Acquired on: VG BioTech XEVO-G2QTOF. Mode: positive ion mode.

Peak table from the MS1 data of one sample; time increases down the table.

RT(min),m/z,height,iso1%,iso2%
0.43,130.967,3.1e2,-,-
0.43,158.002,2.9e2,-,-
0.44,128.951,4.0e2,-,-
0.45,130.965,3.9e2,-,-
0.45,186.952,4.3e2,-,-
0.45,176.972,3.2e2,-,-
0.47,143.958,2.7e2,-,-
0.48,186.957,5.4e2,-,-
0.48,130.969,2.7e2,-,-
0.48,145.929,2.8e2,-,-
0.50,135.944,2.8e2,-,-
0.50,186.954,4.3e2,-,-
0.51,159.968,5.2e2,10,-
0.52,145.929,2.7e2,-,-
0.52,186.957,5.2e2,8,-
0.53,113.963,3.4e2,-,-
0.53,128.951,3.7e2,-,-
0.54,158.003,3.3e2,-,-
0.55,159.972,3.0e2,-,-
0.57,159.970,3.9e2,-,-
0.58,130.966,3.4e2,7,-
0.58,143.958,3.8e2,-,-
0.58,159.967,3.0e2,-,-
0.58,182.988,2.7e2,-,-
0.59,135.945,2.8e2,-,-
0.60,128.951,2.8e2,-,-
0.63,176.969,3.3e2,-,-
0.63,158.003,2.9e2,-,-
0.64,159.969,5.1e2,-,-
0.65,143.958,2.9e2,-,-
0.66,128.950,3.8e2,-,-
0.67,186.956,5.1e2,-,-
0.68,176.971,2.8e2,-,-
0.69,186.956,4.4e2,-,-
0.70,129.139,5.9e2,-,-
0.70,201.971,3.1e2,-,-
0.71,147.167,3.5e2,-,-
0.71,146.031,3.6e2,-,-
0.71,115.990,3.5e2,-,-
0.71,231.917,2.7e2,-,-
0.71,242.999,4.4e2,-,-
0.71,130.968,3.6e2,-,-
0.71,255.941,3.2e2,-,-
0.71,344.871,2.7e2,-,-
0.72,153.034,5.8e2,-,-
0.72,268.946,4.6e2,-,-
0.72,241.966,3.3e2,-,-
0.72,330.928,2.8e2,-,-
0.72,428.902,4.0e2,-,-
0.72,412.925,2.9e2,-,-
0.72,427.901,5.3e2,-,-
0.72,426.895,4.9e2,-,-
0.72,384.921,4.7e2,-,-
0.72,105.003,4.2e2,-,-
0.72,232.925,3.0e2,-,-
0.72,639.878,3.0e2,-,-
0.72,572.831,3.0e2,-,-
0.72,226.986,4.6e2,-,-
0.72,269.950,2.8e2,-,-
0.72,130.965,5.7e2,-,-
0.72,265.933,4.2e2,-,-
0.72,641.883,3.2e2,-,-
0.72,243.999,3.0e2,-,-
0.72,238.883,2.7e2,-,-
0.73,383.929,5.2e2,-,-
0.73,243.004,5.1e2,-,-
0.73,384.928,4.8e2,-,-
0.73,263.935,4.5e2,-,-
0.73,638.878,3.8e2,-,-
0.73,410.931,3.7e2,-,-
0.73,412.919,3.1e2,-,-
0.73,286.959,2.9e2,-,-
0.73,218.982,3.7e2,-,-
0.73,410.925,3.6e2,-,-
0.73,296.941,3.3e2,-,-
0.73,654.861,4.3e2,-,-
0.73,240.966,3.9e2,-,-
0.73,203.970,3.6e2,-,-
0.73,400.900,3.4e2,-,-
0.73,640.882,6.5e2,-,-
0.73,556.853,5.8e2,-,-
0.73,557.856,3.6e2,-,-
0.73,639.888,3.3e2,-,-
0.73,642.877,2.9e2,-,-
0.73,398.901,5.5e2,-,-
0.73,427.903,4.6e2,-,-
0.73,270.946,4.0e2,-,-
0.73,458.850,3.3e2,-,-
0.74,149.952,5.1e2,-,-
0.74,640.890,4.0e2,-,-
0.74,141.958,3.9e2,-,-
0.74,671.838,3.5e2,-,-
0.74,541.886,3.0e2,-,-
0.74,429.845,2.8e2,-,-
0.74,638.888,5.2e2,-,-
0.74,443.875,4.7e2,-,-
0.74,399.902,4.3e2,-,-
0.74,102.033,4.1e2,-,-
0.74,413.871,3.3e2,-,-
0.74,655.859,3.2e2,-,-
0.74,167.013,2.7e2,-,-
0.74,313.922,5.0e2,-,-
0.74,400.907,4.7e2,-,-
0.74,656.865,4.4e2,-,-
0.74,672.837,4.0e2,-,-
0.74,257.979,3.7e2,-,-
0.74,542.883,3.3e2,-,-
0.74,540.882,4.7e2,-,-
0.74,151.948,3.0e2,-,-
0.74,654.849,5.1e2,-,-
0.74,314.921,4.3e2,-,-
0.74,269.948,4.1e2,-,-
0.74,218.986,5.1e2,-,-
0.74,382.922,5.1e2,-,-
0.74,296.943,3.8e2,-,-
0.74,203.971,3.3e2,-,-
0.74,411.927,2.7e2,-,-
0.75,298.945,3.1e2,-,-
0.75,263.933,3.7e2,-,-
0.75,558.856,3.3e2,-,-
0.75,410.920,3.9e2,-,-
0.75,151.951,2.8e2,-,-
0.75,238.881,2.7e2,-,-
0.75,243.000,4.2e2,-,-
0.76,156.010,5.1e2,-,-
0.76,132.131,5.9e2,-,-
0.76,442.879,5.5e2,-,-
0.76,200.940,5.1e2,-,-
0.76,147.117,2.7e2,-,-
0.76,115.105,2.7e2,-,-
0.77,153.029,3.6e2,-,-
0.77,399.001,3.2e2,-,-
0.77,312.918,4.2e2,-,-
0.77,217.051,3.4e2,-,-
0.78,518.810,4.3e2,-,-
0.78,102.054,3.1e2,-,-
0.78,324.863,3.1e2,-,-
0.78,338.840,6.5e2,-,-
0.78,404.835,4.9e2,-,-
0.78,422.927,4.5e2,-,-
0.78,504.762,4.4e2,-,-
0.78,574.869,3.6e2,-,-
0.78,238.902,3.1e2,-,-
0.78,156.079,2.9e2,-,-
0.79,239.026,3.7e2,-,-
0.79,448.972,3.1e2,-,-
0.79,408.952,4.6e2,-,-
0.79,322.989,3.6e2,-,-
0.79,404.829,5.9e2,-,-
0.79,211.009,4.5e2,-,-
0.79,322.983,3.7e2,-,-
0.79,420.962,5.2e2,-,-
0.79,574.750,3.4e2,-,-
0.79,422.933,3.1e2,-,-
0.79,656.710,5.3e2,-,-
0.79,588.724,3.2e2,-,-
0.80,504.767,4.4e2,-,-
0.80,574.874,4.1e2,-,-
0.80,740.664,4.0e2,-,-
0.80,378.937,3.5e2,-,-
0.80,460.894,3.1e2,-,-
0.80,420.811,2.7e2,-,-
0.80,306.984,3.1e2,-,-
0.80,558.875,2.7e2,-,-
0.80,630.813,5.8e2,-,-
0.80,156.075,3.6e2,-,-
0.80,742.663,2.7e2,-,-
0.80,490.782,5.7e2,24,-
0.80,378.927,5.4e2,-,-
0.80,376.805,4.8e2,-,-
0.80,274.873,3.1e2,-,-
0.81,404.823,4.2e2,-,-
0.81,526.752,3.1e2,-,-
0.81,544.849,5.6e2,-,-
0.81,132.133,3.9e2,-,-
0.81,1300.370,3.4e2,-,-
0.81,293.849,2.7e2,-,-
0.81,211.006,3.9e2,-,-
0.81,1134.470,3.4e2,-,-
0.81,794.639,3.3e2,-,-
0.81,879.573,3.0e2,-,-
0.81,543.732,6.2e2,-,-
0.81,1005.513,4.2e2,-,-
0.81,1216.412,4.1e2,-,-
0.81,544.842,3.7e2,-,-
0.81,642.827,3.4e2,-,-
0.81,306.989,3.2e2,-,-
0.81,963.525,3.1e2,-,-
0.81,798.600,3.0e2,-,-
0.82,1048.493,6.2e2,52,-
0.82,1090.477,4.7e2,-,-
0.82,164.073,3.0e2,-,-
0.82,315.945,3.0e2,-,-
0.82,714.663,2.7e2,-,-
0.82,462.766,6.2e2,-,-
0.82,376.807,6.1e2,-,-
0.82,1132.452,5.8e2,-,-
0.82,544.859,5.4e2,-,-
0.82,1047.488,3.6e2,-,-
0.82,1134.449,2.7e2,-,-
0.82,1131.462,3.3e2,-,-
0.82,966.532,3.1e2,-,-
0.82,321.871,2.8e2,-,-
0.82,1006.504,3.5e2,-,-
0.82,210.881,3.4e2,-,-
0.82,1130.477,3.2e2,-,-
0.82,840.767,2.7e2,-,-
0.82,207.889,4.6e2,-,-
0.82,315.952,3.4e2,-,-
0.83,838.757,4.2e2,-,-
0.83,964.556,3.4e2,-,-
0.83,756.788,3.1e2,-,-
0.83,840.750,3.0e2,-,-
0.83,630.801,2.8e2,-,-
0.83,756.802,4.1e2,-,-
0.83,380.761,3.1e2,-,-
0.83,674.827,3.0e2,-,-
0.83,504.909,5.4e2,-,-
0.83,418.727,3.1e2,-,-
0.83,798.946,3.0e2,-,-
0.83,571.755,6.0e2,-,-
0.83,628.775,4.9e2,-,-
0.83,291.855,3.9e2,-,-
0.83,548.684,3.3e2,-,-
0.83,214.841,2.8e2,-,-
0.83,508.873,2.7e2,-,-
0.83,517.806,5.9e2,-,-
0.83,632.656,4.1e2,-,-
0.83,519.801,3.9e2,-,-
0.83,382.764,3.5e2,-,-
0.83,630.774,3.5e2,-,-
0.84,267.920,4.4e2,-,-
0.84,419.961,3.6e2,-,-
0.84,296.809,3.3e2,-,-
0.84,433.844,3.1e2,-,-
0.84,714.977,3.1e2,-,-
0.84,729.884,2.7e2,-,-
0.84,335.990,6.0e2,-,-
0.84,380.770,5.7e2,-,-
0.84,714.990,3.4e2,-,-
0.84,294.930,3.1e2,-,-
0.84,447.974,3.0e2,-,-
0.84,477.989,6.1e2,-,-
0.84,425.144,5.0e2,-,-
0.84,465.091,4.2e2,-,-
0.84,561.952,4.0e2,-,-
0.84,380.777,3.6e2,-,-
0.84,197.052,3.5e2,-,-
0.84,517.817,3.4e2,-,-
0.84,280.817,6.2e2,-,-
0.84,519.015,6.0e2,-,-
0.84,435.048,5.9e2,-,-
0.84,364.016,4.9e2,-,-
0.84,410.920,3.6e2,-,-
0.84,296.816,3.0e2,-,-
0.85,195.066,5.8e2,-,-
0.85,408.920,5.0e2,-,-
0.85,351.969,5.8e2,-,-
0.85,324.957,5.0e2,-,-
0.85,195.063,5.5e2,-,-
0.85,378.981,3.1e2,-,-
0.85,437.049,2.7e2,-,-
0.85,207.207,3.0e2,-,-
0.85,397.094,5.0e2,-,-
0.85,259.985,3.8e2,-,-
0.85,382.862,3.6e2,-,-
0.86,386.958,4.7e2,-,-
0.86,112.895,3.7e2,-,-
0.86,396.874,2.9e2,-,-
0.86,296.919,4.7e2,-,-
0.86,383.845,2.8e2,-,-
0.86,106.050,4.2e2,-,-
0.86,186.037,3.4e2,-,-
0.86,351.981,4.1e2,-,-
0.87,156.076,6.3e2,-,-
0.87,134.045,4.8e2,-,-
0.87,176.894,3.7e2,-,-
0.87,249.040,4.3e2,-,-
0.87,187.030,3.9e2,-,-
0.87,314.025,3.6e2,-,-
0.87,411.778,3.5e2,-,-
0.87,209.956,4.3e2,-,-
0.87,381.077,4.2e2,-,-
0.87,449.733,3.7e2,-,-
0.87,325.937,2.9e2,-,-
0.87,134.041,3.0e2,-,-
0.87,304.152,2.8e2,-,-
0.87,459.868,2.7e2,-,-
0.87,313.801,4.7e2,-,-
0.87,414.751,4.6e2,-,-
0.87,171.017,3.6e2,-,-
0.87,214.852,3.4e2,-,-
0.87,348.863,3.0e2,-,-
0.88,275.846,5.8e2,-,-
0.88,275.850,4.5e2,-,-
0.88,270.201,3.3e2,-,-
0.88,341.820,2.9e2,-,-
0.88,550.688,2.7e2,-,-
0.88,120.065,4.0e2,-,-
0.88,376.798,3.3e2,-,-
0.89,102.054,4.1e2,-,-
0.89,247.056,3.1e2,-,-
0.89,167.019,2.8e2,-,-
0.89,249.038,3.8e2,-,-
0.89,349.004,3.0e2,-,-
0.90,215.018,5.5e2,-,-
0.90,310.825,3.3e2,-,-
0.90,219.027,5.9e2,-,-
0.91,212.856,4.8e2,-,-
0.92,215.021,3.8e2,-,-
0.92,212.843,4.8e2,-,-
0.93,369.944,2.7e2,-,-
0.93,372.923,3.4e2,-,-
0.93,138.055,3.1e2,-,-
0.93,266.116,2.7e2,-,-
0.93,353.086,5.9e2,25,-
0.93,407.911,3.0e2,-,-
0.94,565.015,3.2e2,-,-
0.94,299.114,2.8e2,-,-
0.94,662.088,6.2e2,-,-
0.94,205.082,4.0e2,-,-
0.94,299.122,3.3e2,-,-
0.94,191.103,5.4e2,-,-
0.94,820.198,2.7e2,-,-
0.95,258.109,5.3e2,-,-
0.95,576.139,3.7e2,-,-
0.95,176.103,4.3e2,-,-
0.95,671.075,3.4e2,-,-
0.95,177.060,3.2e2,-,-
0.95,382.079,3.1e2,-,-
0.95,328.115,5.2e2,-,-
0.95,315.120,2.9e2,34,-
0.96,148.080,3.8e2,-,-
0.96,372.116,5.4e2,-,-
0.96,127.038,4.8e2,-,-
0.96,161.092,2.8e2,-,-
0.96,360.102,5.5e2,-,-
0.96,473.157,3.2e2,-,-
0.96,576.134,6.2e2,-,-
0.96,591.110,5.7e2,-,-
0.96,323.074,3.4e2,-,-
0.96,330.121,2.7e2,-,-
0.97,327.122,6.3e2,-,-
0.97,382.084,3.4e2,-,-
0.97,189.037,3.1e2,-,-
0.97,175.027,2.9e2,-,-
0.97,129.018,4.6e2,-,-
0.97,478.009,4.2e2,-,-
0.97,130.030,3.9e2,-,-
0.97,301.107,3.8e2,-,-
0.97,527.188,3.8e2,-,-
0.97,477.011,3.5e2,-,-
0.97,157.012,4.5e2,-,-
0.97,348.067,3.4e2,-,-
0.97,129.056,3.1e2,-,-
0.97,398.049,6.2e2,-,-
0.97,238.035,4.2e2,-,-
0.97,189.039,3.9e2,-,-
0.97,118.031,3.9e2,-,-
0.97,176.116,3.4e2,-,-
0.97,473.165,3.2e2,-,-
0.98,146.063,5.3e2,-,-
0.98,131.031,3.1e2,-,-
0.98,671.073,3.9e2,46,-
0.98,553.107,3.6e2,-,-
0.98,323.070,3.7e2,-,-
0.98,584.126,3.0e2,57,-
0.98,343.116,6.2e2,-,-
0.98,539.140,5.9e2,-,-
0.98,132.048,4.5e2,-,-
0.98,124.037,3.3e2,-,-
0.98,131.034,4.1e2,-,-
0.99,128.052,5.1e2,-,-
0.99,327.115,4.1e2,-,-
0.99,438.050,4.6e2,-,-
0.99,392.116,3.8e2,-,-
0.99,664.103,3.7e2,-,-
0.99,504.164,3.5e2,-,-
0.99,124.042,3.1e2,-,-
0.99,235.024,6.3e2,-,-
0.99,429.071,2.7e2,-,-
0.99,210.060,3.1e2,-,-
0.99,382.077,2.8e2,-,-
0.99,383.079,4.0e2,-,-
0.99,215.140,3.0e2,-,-
1.00,327.125,3.5e2,-,-
1.00,176.121,3.4e2,-,-
1.00,179.047,3.4e2,-,-
1.00,337.090,4.2e2,-,-
1.00,513.978,3.5e2,-,-
1.00,131.034,3.7e2,-,-
1.00,503.153,3.3e2,-,-
1.01,189.037,4.5e2,-,-
1.01,184.073,2.8e2,-,-
1.01,398.050,3.4e2,-,-
1.01,360.105,3.1e2,-,-
1.01,359.094,2.8e2,-,-
1.02,265.115,3.8e2,-,-
1.02,382.035,3.5e2,-,-
1.02,309.099,6.3e2,-,-
